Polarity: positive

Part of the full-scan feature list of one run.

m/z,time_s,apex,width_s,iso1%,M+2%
579.543,1038,9.7e1,34,-,-
610.602,1038,1.3e2,30,-,-
607.575,1038,9.6e1,4,-,-
634.604,1039,1.6e2,19,-,-
550.520,1039,1.2e2,4,-,-
421.316,1039,2.4e2,11,-,-
664.643,1039,1.2e2,7,-,-
605.554,1039,9.1e1,14,-,-
538.516,1040,1.2e2,10,-,-
574.510,1040,9.2e1,32,-,-
592.561,1040,1.6e2,15,-,-
650.631,1040,1.3e2,18,-,-
265.955,1040,1.1e2,37,-,-
658.604,1040,9.5e1,4,-,-
619.571,1040,9.2e1,20,-,-
633.587,1040,9.1e1,9,-,-
672.613,1041,9.5e1,8,-,-
564.531,1042,1.5e2,26,-,-
606.574,1042,1.7e2,44,-,-
576.528,1042,1.3e2,14,-,-
550.512,1042,1.2e2,17,-,-
616.558,1042,1.1e2,24,-,-
690.662,1042,9.0e1,13,-,-
421.313,1044,1.2e2,3,-,-
536.498,1044,1.1e2,46,50,-
676.649,1044,1.0e2,9,-,-
633.580,1044,9.3e1,6,-,-
652.638,1044,9.2e1,6,-,-
662.631,1045,1.3e2,27,-,-
678.667,1045,9.4e1,8,-,-
115.083,1045,9.0e1,68,-,-
632.586,1045,1.5e2,18,-,-
602.540,1046,1.2e2,24,-,-
636.616,1047,1.4e2,35,-,-
604.558,1047,1.4e2,49,-,-
582.571,1047,1.3e2,24,-,-
660.613,1047,1.2e2,12,-,-
621.584,1047,9.8e1,8,-,-
524.499,1047,9.4e1,40,-,-
648.617,1048,1.4e2,40,-,-
609.586,1048,1.1e2,8,-,-
540.527,1048,1.0e2,23,-,-
674.628,1048,1.0e2,30,-,-
658.602,1048,1.0e2,18,-,-
622.603,1048,1.6e2,43,-,-
664.649,1048,1.0e2,12,-,-
633.589,1048,9.8e1,9,-,-
644.580,1048,9.7e1,5,-,-
650.635,1049,1.3e2,12,-,-
562.515,1049,1.1e2,5,-,-
592.557,1049,1.5e2,13,-,-
552.530,1049,1.4e2,32,49,-
630.572,1049,1.2e2,29,-,-
548.497,1049,9.1e1,23,-,-
605.556,1049,9.1e1,7,-,-
634.605,1050,1.6e2,15,-,-
646.601,1050,1.3e2,23,-,-
624.614,1050,1.3e2,15,-,-
538.514,1050,1.1e2,14,-,-
638.622,1050,1.0e2,13,-,-
644.591,1051,1.1e2,24,-,-
678.654,1051,1.0e2,26,-,-
588.527,1051,1.0e2,18,-,-
632.597,1052,1.3e2,6,-,-
623.595,1052,9.5e1,7,-,-
576.530,1052,1.2e2,12,-,-
595.575,1052,9.4e1,13,-,-
620.591,1053,1.7e2,17,-,-
576.522,1053,1.2e2,4,-,-
596.584,1053,1.2e2,17,-,-
582.567,1053,1.2e2,15,-,-
624.598,1053,1.2e2,5,-,-
607.572,1053,9.7e1,4,-,-
608.592,1054,1.6e2,5,-,-
630.568,1054,1.1e2,14,-,-
650.630,1054,1.3e2,14,-,-
621.593,1056,9.8e1,7,-,-
102.124,1057,9.9e1,4,-,-
498.885,1059,1.8e2,14,-,-
770.822,1059,2.0e2,11,-,-
906.793,1059,1.4e2,11,19,-
596.579,1059,1.1e2,4,-,-
430.900,1060,3.4e2,14,-,-
702.840,1060,2.1e2,9,-,-
974.778,1060,1.2e2,8,25,-
226.944,1060,4.2e2,17,-,-
566.870,1060,2.3e2,12,15,-
362.916,1060,1.9e2,13,-,-
634.859,1060,1.9e2,10,14,-
838.809,1060,1.7e2,7,22,-
622.597,1060,1.3e2,4,-,-
1042.765,1060,9.7e1,8,-,-
554.540,1060,9.0e1,10,-,-
550.512,1062,1.0e2,5,-,-
618.573,1063,1.2e2,15,-,-
838.817,1063,1.2e2,5,-,-
635.601,1063,9.8e1,7,-,-
608.591,1064,1.6e2,11,-,-
610.594,1064,1.3e2,5,-,-
620.586,1064,1.5e2,12,-,-
552.528,1064,1.4e2,9,44,-
624.609,1064,1.2e2,2,-,-
574.518,1064,9.5e1,4,-,-
592.558,1065,1.4e2,8,-,-
632.588,1065,1.2e2,8,-,-
568.557,1065,1.2e2,6,-,-
576.526,1065,1.1e2,5,-,-
607.575,1065,1.0e2,6,-,-
578.542,1065,1.4e2,8,-,-
593.555,1065,9.2e1,9,-,-
664.654,1065,9.1e1,4,-,-
624.618,1066,1.1e2,3,-,-
554.545,1066,1.1e2,6,-,-
660.614,1066,1.1e2,11,-,-
538.519,1066,1.1e2,10,-,-
550.519,1066,1.0e2,5,-,-
621.586,1066,1.0e2,10,-,-
631.563,1066,9.5e1,8,-,-
605.550,1066,9.4e1,5,-,-
636.618,1066,1.6e2,10,48,-
638.627,1066,1.0e2,4,-,-
644.593,1066,1.0e2,6,-,-
674.635,1066,9.8e1,9,-,-
144.977,1067,2.1e2,14,9,-
490.800,1069,4.1e2,2,-,-
494.793,1069,2.5e2,2,-,-
146.976,1069,1.6e2,13,-,-
486.801,1069,1.3e2,2,-,-
103.954,1069,1.2e2,9,-,-
451.776,1069,1.2e2,3,-,-
149.949,1069,4.4e2,2,-,-
102.506,1069,1.0e2,2,-,-
243.882,1070,1.0e2,3,-,-
182.962,1070,3.5e2,2,-,-
223.982,1070,1.5e2,4,24,-
270.879,1070,1.2e2,5,-,-
128.948,1071,2.2e2,14,-,-
241.875,1073,4.6e2,6,-,-
131.926,1074,1.6e2,3,-,-
158.953,1075,5.5e2,6,-,-
182.975,1075,2.1e2,4,-,-
110.014,1075,2.6e2,17,-,-
258.879,1075,1.9e2,6,-,-
154.985,1076,2.0e2,14,-,-
111.977,1076,1.2e2,11,-,-
139.964,1076,9.0e1,3,-,-
234.939,1078,1.9e2,9,-,-
130.962,1079,2.7e2,21,-,-
193.915,1079,1.8e2,11,-,-
182.977,1080,1.8e2,11,-,-
334.859,1080,1.0e2,7,-,-
186.950,1080,9.1e1,13,-,-
186.953,1082,9.1e1,6,-,-
334.863,1084,9.7e1,9,-,-
128.948,1084,1.1e2,21,-,-
113.957,1085,6.5e2,28,-,-
246.856,1086,1.1e2,15,-,-
141.951,1086,6.1e2,45,-,-
246.859,1086,1.1e2,4,-,-
